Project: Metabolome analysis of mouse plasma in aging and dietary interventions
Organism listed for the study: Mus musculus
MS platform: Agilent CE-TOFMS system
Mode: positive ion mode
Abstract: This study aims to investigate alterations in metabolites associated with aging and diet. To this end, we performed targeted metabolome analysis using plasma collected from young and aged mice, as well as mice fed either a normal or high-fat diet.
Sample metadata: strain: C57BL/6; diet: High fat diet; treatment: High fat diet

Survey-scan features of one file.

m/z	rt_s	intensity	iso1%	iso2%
297.245	295	2.4e3	-	-
385.298	295	2.2e3	-	-
153.035	297	6.6e3	-	-
67.295	297	2.5e3	-	-
66.493	298	5.1e3	-	-
68.997	298	4.8e3	-	-
97.171	302	5.5e3	-	-
65.968	303	9.0e3	-	-
69.000	304	4.7e3	-	-
66.898	304	3.5e3	-	-
385.291	305	2.8e3	-	-
66.936	305	3.1e3	-	-
297.239	305	2.6e3	-	-
129.029	307	9.1e3	-	-
68.073	307	3.0e3	-	-
87.080	307	2.5e3	-	-
93.054	308	4.5e3	-	-
66.606	308	4.5e3	-	-
197.229	309	2.4e3	-	-
93.091	310	5.0e3	-	-
68.021	310	4.3e3	-	-
297.245	311	2.5e3	-	-
66.029	313	8.2e3	-	-
67.475	313	2.3e3	-	-
66.328	314	6.3e3	-	-
162.991	315	3.8e3	-	-
135.028	315	3.1e3	-	-
68.022	316	4.0e3	-	-
65.996	317	8.9e3	-	-
182.038	319	2.7e3	-	-
64.975	319	2.6e3	-	-
137.032	319	2.3e3	-	-
153.031	320	6.6e3	-	-
164.992	320	2.6e3	-	-
165.022	320	2.4e3	-	-
66.254	321	8.0e3	-	-
425.213	321	6.5e3	-	-
66.230	322	8.0e3	-	-
153.035	322	6.7e3	-	-
66.639	322	4.4e3	-	-
66.917	323	3.4e3	-	-
66.780	323	3.7e3	-	-
66.818	323	3.6e3	-	-
135.024	323	3.4e3	-	-
66.526	325	4.8e3	-	-
66.898	325	3.3e3	-	-
457.353	325	2.9e3	-	-
107.073	326	3.4e3	-	-
66.493	327	5.3e3	-	-
51.106	327	2.3e3	-	-
165.063	327	6.9e3	17	-
251.073	327	2.8e3	-	-
101.009	329	2.8e3	-	-
116.996	329	4.3e3	-	-
97.212	329	3.2e3	-	-
153.031	330	7.2e3	-	-
93.051	330	5.4e3	-	-
66.653	331	4.2e3	-	-
66.757	331	4.0e3	-	-
66.709	333	3.9e3	-	-
66.399	333	5.9e3	-	-
66.813	333	3.6e3	-	-
64.017	333	3.0e3	-	-
83.149	333	2.7e3	-	-
201.112	333	2.3e3	-	-
129.029	334	7.8e3	-	-
66.974	334	3.1e3	-	-
66.230	335	8.1e3	-	-
153.035	336	6.1e3	-	-
68.998	337	5.5e3	-	-
182.033	337	3.2e3	-	-
135.028	337	2.8e3	-	-
64.020	337	2.8e3	-	-
66.578	338	4.7e3	-	-
164.992	338	2.7e3	-	-
66.993	339	2.9e3	-	-
297.239	339	2.8e3	-	-
64.877	339	2.3e3	-	-
267.228	339	2.2e3	-	-
425.213	341	6.3e3	-	-
116.997	341	4.0e3	-	-
65.986	341	8.5e3	-	-
153.031	341	6.9e3	-	-
251.079	341	2.3e3	-	-
165.014	342	2.5e3	-	-
66.615	343	4.6e3	-	-
107.069	343	4.6e3	-	-
64.980	343	2.7e3	-	-
67.522	343	2.2e3	-	-
129.033	344	8.0e3	-	-
66.315	344	6.6e3	-	-
83.149	344	2.5e3	-	-
65.996	345	8.8e3	-	-
64.016	346	2.9e3	-	-
135.028	347	3.2e3	-	-
267.228	347	2.5e3	-	-
165.063	347	6.5e3	-	-
66.469	347	5.4e3	-	-
135.024	347	3.0e3	-	-
164.992	347	2.4e3	-	-
165.021	348	2.4e3	-	-
129.029	349	8.7e3	-	-
66.747	349	3.9e3	-	-
66.992	349	3.1e3	-	-
203.078	350	2.4e3	-	-
67.025	351	3.2e3	-	-
297.245	351	2.8e3	-	-
93.091	351	4.9e3	-	-
107.069	351	4.1e3	-	-
161.059	352	3.3e3	-	-
165.014	353	2.6e3	-	-
66.230	353	8.5e3	-	-
162.991	353	4.2e3	-	-
84.961	353	3.0e3	-	-
116.996	354	5.1e3	-	-
137.032	354	2.2e3	-	-
66.263	355	7.5e3	-	-
83.149	355	2.5e3	-	-
66.559	356	4.9e3	-	-
64.980	356	2.8e3	-	-
67.295	357	2.7e3	-	-
66.024	358	9.0e3	-	-
164.984	358	2.9e3	-	-
129.033	359	8.9e3	-	-
116.986	359	3.6e3	-	-
66.921	359	3.4e3	-	-
425.220	361	6.6e3	-	-
66.418	361	5.7e3	-	-
385.291	361	2.6e3	-	-
297.245	362	2.4e3	-	-
251.073	363	3.0e3	-	-
73.064	365	6.2e3	-	-
66.851	365	3.4e3	-	-
297.239	365	2.7e3	-	-
201.112	365	2.4e3	-	-
457.353	366	3.1e3	-	-
87.079	366	2.6e3	-	-
129.029	367	8.4e3	-	-
107.072	367	3.4e3	-	-
93.054	367	5.2e3	-	-
67.243	367	2.7e3	-	-
67.271	367	2.6e3	-	-
64.924	367	2.3e3	-	-
65.968	368	9.0e3	-	-
64.947	368	2.3e3	-	-
68.075	369	2.8e3	-	-
153.031	369	7.2e3	-	-
117.010	369	2.8e3	-	-
68.997	370	5.0e3	-	-
116.986	370	4.4e3	-	-
153.035	371	6.3e3	-	-
425.213	371	6.3e3	-	-
68.018	371	4.0e3	-	-
84.961	371	2.3e3	-	-
65.986	371	8.9e3	-	-
135.028	371	3.3e3	-	-
66.974	371	3.2e3	-	-
425.220	373	6.7e3	-	-
83.150	373	2.5e3	-	-
66.681	374	4.4e3	-	-
66.818	375	3.7e3	-	-
97.203	375	2.3e3	-	-
66.474	375	5.2e3	-	-
183.211	375	2.5e3	-	-
107.073	376	3.6e3	-	-
162.991	376	3.0e3	-	-
129.033	377	7.2e3	-	-
116.996	377	4.5e3	-	-
64.018	377	2.8e3	-	-
327.229	379	8.4e3	-	-
70.989	379	7.3e3	-	-
415.283	379	5.9e3	23	15
101.001	379	5.8e3	-	-
385.276	379	4.9e3	-	-
79.990	379	4.9e3	-	-
459.312	379	4.3e3	-	-
313.217	379	4.2e3	-	-
371.255	380	7.6e3	-	-
190.911	380	4.6e3	-	-
283.205	380	4.1e3	-	-
274.876	380	3.2e3	-	-
547.358	380	2.6e3	-	-
124.923	381	7.7e3	-	-
269.191	381	3.3e3	-	-
445.293	381	2.2e3	-	-
429.306	381	3.7e3	23	-
175.055	382	5.3e3	-	-
132.992	382	3.1e3	-	-
65.968	383	8.3e3	-	-
67.026	383	2.9e3	-	-
68.996	384	4.8e3	-	-
153.036	384	4.7e3	-	-
385.284	387	2.6e3	28	-
66.634	387	4.4e3	-	-
83.149	387	2.8e3	-	-
66.230	388	8.5e3	-	-
68.023	388	3.9e3	-	-
66.954	389	3.3e3	-	-
64.020	389	2.3e3	-	-
66.024	389	8.8e3	-	-
425.220	389	5.6e3	-	-
93.050	389	4.4e3	-	-
67.021	389	3.3e3	-	-
66.903	390	3.3e3	-	-
297.245	390	2.3e3	-	-
297.239	391	2.7e3	-	-
66.757	391	3.9e3	-	-
66.983	391	3.2e3	-	-
153.031	392	6.1e3	-	-
66.893	392	3.4e3	-	-
66.484	393	5.1e3	-	-
369.295	393	3.4e3	-	-
164.985	393	2.3e3	-	-
117.092	394	9.0e3	-	-
83.149	394	2.5e3	-	-
197.229	394	2.2e3	-	-
66.841	395	3.9e3	-	-
116.986	396	4.1e3	-	-
117.008	396	2.6e3	-	-
67.333	396	2.5e3	-	-
153.036	397	6.4e3	-	-
251.073	397	3.0e3	-	-
385.291	397	2.5e3	-	-
425.212	398	5.6e3	26	-
67.021	399	3.2e3	-	-
64.016	399	2.6e3	-	-
59.050	399	2.6e3	-	-
66.352	399	6.4e3	-	-
377.323	399	2.8e3	-	-
107.069	400	3.9e3	-	-
385.298	401	2.4e3	-	-
101.009	401	2.3e3	-	-
425.220	401	6.1e3	-	-
83.149	401	2.5e3	-	-
267.234	401	2.4e3	-	-
153.034	403	6.1e3	-	-
68.018	403	3.4e3	-	-
162.996	403	3.1e3	-	-
125.039	403	2.7e3	-	-
659.992	404	2.3e3	-	-
93.050	405	5.2e3	-	-
66.874	405	3.4e3	-	-
84.961	405	2.5e3	-	-
201.112	405	2.2e3	-	-
67.394	407	2.3e3	-	-
419.383	407	2.5e3	-	-
97.211	407	2.2e3	-	-
489.317	408	4.6e3	32	-
64.015	408	2.7e3	-	-
375.361	408	2.5e3	-	-
67.422	409	2.4e3	-	-
66.728	411	3.8e3	-	-
182.038	411	2.4e3	-	-
97.207	411	2.3e3	-	-
129.033	412	8.2e3	-	-
116.997	412	3.9e3	-	-
377.329	412	3.2e3	-	-
197.224	413	2.3e3	-	-
67.484	413	2.3e3	-	-
385.291	413	2.7e3	-	-
66.033	414	8.4e3	-	-
153.031	415	6.4e3	-	-
425.219	415	5.8e3	-	-
66.352	416	6.2e3	-	-
66.502	416	5.0e3	-	-
173.062	417	2.2e3	-	-
67.200	420	3.0e3	-	-
84.076	420	2.2e3	-	-
93.054	421	4.8e3	-	-
107.069	421	3.6e3	-	-
67.408	421	2.4e3	-	-
67.252	422	2.7e3	-	-
116.996	423	4.8e3	-	-
93.050	423	4.4e3	-	-
64.017	423	3.1e3	-	-
68.072	423	2.7e3	-	-
83.149	423	2.4e3	-	-
164.985	423	2.4e3	-	-
153.031	424	7.5e3	-	-
66.315	424	6.6e3	-	-
129.029	425	8.2e3	-	-
425.213	425	6.1e3	29	-
66.408	425	5.7e3	-	-
67.162	425	3.4e3	-	-
457.353	425	2.8e3	-	-
297.239	425	2.8e3	23	-
67.323	425	2.6e3	-	-
66.540	427	4.7e3	-	-
162.991	427	4.5e3	-	-
66.615	429	4.5e3	-	-
84.962	429	2.5e3	-	-
93.054	429	4.7e3	-	-
51.106	429	2.4e3	-	-
66.470	430	5.4e3	-	-
182.033	430	3.0e3	-	-
64.016	430	2.5e3	-	-
67.361	430	2.5e3	-	-
457.346	430	2.5e3	-	-
66.352	431	6.2e3	-	-
67.484	431	2.3e3	-	-
425.213	433	6.3e3	-	-
87.087	433	5.4e3	-	-
68.019	433	4.3e3	-	-
316.287	433	3.0e3	-	-
68.076	433	2.5e3	-	-
66.277	433	7.3e3	-	-
93.052	434	5.2e3	-	-
107.073	434	3.7e3	-	-
67.021	435	3.1e3	-	-
153.031	436	6.6e3	-	-
165.014	436	2.7e3	-	-
66.446	437	5.6e3	-	-
135.028	437	3.4e3	-	-
129.033	439	8.2e3	-	-
457.353	439	2.6e3	-	-
66.230	439	8.4e3	-	-
182.038	439	2.3e3	-	-
66.550	440	4.8e3	-	-
197.229	440	2.3e3	-	-
68.072	441	2.6e3	-	-
97.207	441	2.5e3	-	-
203.078	441	2.4e3	-	-
67.427	441	2.3e3	-	-
68.020	441	3.8e3	-	-
134.039	443	2.7e3	-	-
153.036	443	6.5e3	-	-
162.991	444	3.9e3	-	-
84.959	444	2.9e3	-	-
64.947	445	2.3e3	-	-
129.029	446	8.4e3	-	-
152.130	446	3.1e3	-	-
66.672	447	4.3e3	-	-
68.018	447	3.6e3	-	-
107.069	447	3.8e3	-	-
67.323	447	2.6e3	-	-
153.031	448	6.3e3	-	-
425.220	448	6.1e3	-	-
201.112	448	2.4e3	-	-
182.033	449	3.3e3	-	-
183.211	449	2.3e3	-	-
297.246	449	2.4e3	-	-
164.992	449	2.4e3	-	-
251.080	450	2.4e3	-	-
66.790	451	3.6e3	-	-
129.033	452	7.5e3	-	-
66.404	452	5.8e3	-	-
116.986	453	4.9e3	-	-
162.991	453	4.0e3	-	-
66.813	453	3.7e3	-	-
117.010	453	2.9e3	-	-
101.013	455	2.2e3	-	-
267.228	455	2.3e3	-	-
165.063	456	6.7e3	-	-
107.073	456	3.4e3	-	-
201.112	456	2.2e3	-	-
84.962	457	2.5e3	-	-
125.039	457	2.5e3	-	-
165.014	458	2.7e3	-	-
288.254	459	6.1e3	-	-
251.073	459	2.7e3	-	-
83.149	459	2.6e3	-	-
135.024	460	3.1e3	-	-
425.220	461	6.1e3	-	-
162.995	461	3.4e3	-	-
66.729	462	3.8e3	-	-
201.112	462	2.4e3	-	-
66.616	463	4.6e3	-	-
68.019	463	4.2e3	-	-
197.224	463	2.2e3	-	-
107.069	464	3.6e3	-	-
297.245	464	2.4e3	-	-
66.988	465	3.2e3	-	-
97.211	465	2.4e3	-	-
66.277	465	7.5e3	-	-
66.752	465	3.7e3	-	-
66.663	467	4.5e3	-	-
162.995	467	3.3e3	-	-
51.106	467	2.5e3	-	-
66.029	467	8.5e3	-	-
297.239	469	2.4e3	-	-
385.298	469	2.3e3	-	-
68.022	469	4.1e3	-	-
66.230	470	8.0e3	-	-
107.073	471	3.8e3	-	-
129.029	471	8.2e3	-	-
66.690	473	4.2e3	-	-
67.285	473	2.6e3	-	-
97.172	473	3.6e3	-	-
117.010	473	2.6e3	-	-
297.245	474	2.3e3	-	-
67.309	475	2.6e3	-	-
67.333	475	2.6e3	-	-
203.078	475	2.5e3	-	-
65.996	475	8.6e3	-	-
66.568	475	4.5e3	-	-
66.804	476	3.7e3	-	-
105.003	477	7.5e3	-	-
130.966	477	6.3e3	-	-
138.991	477	5.1e3	-	-
179.029	477	4.4e3	-	-
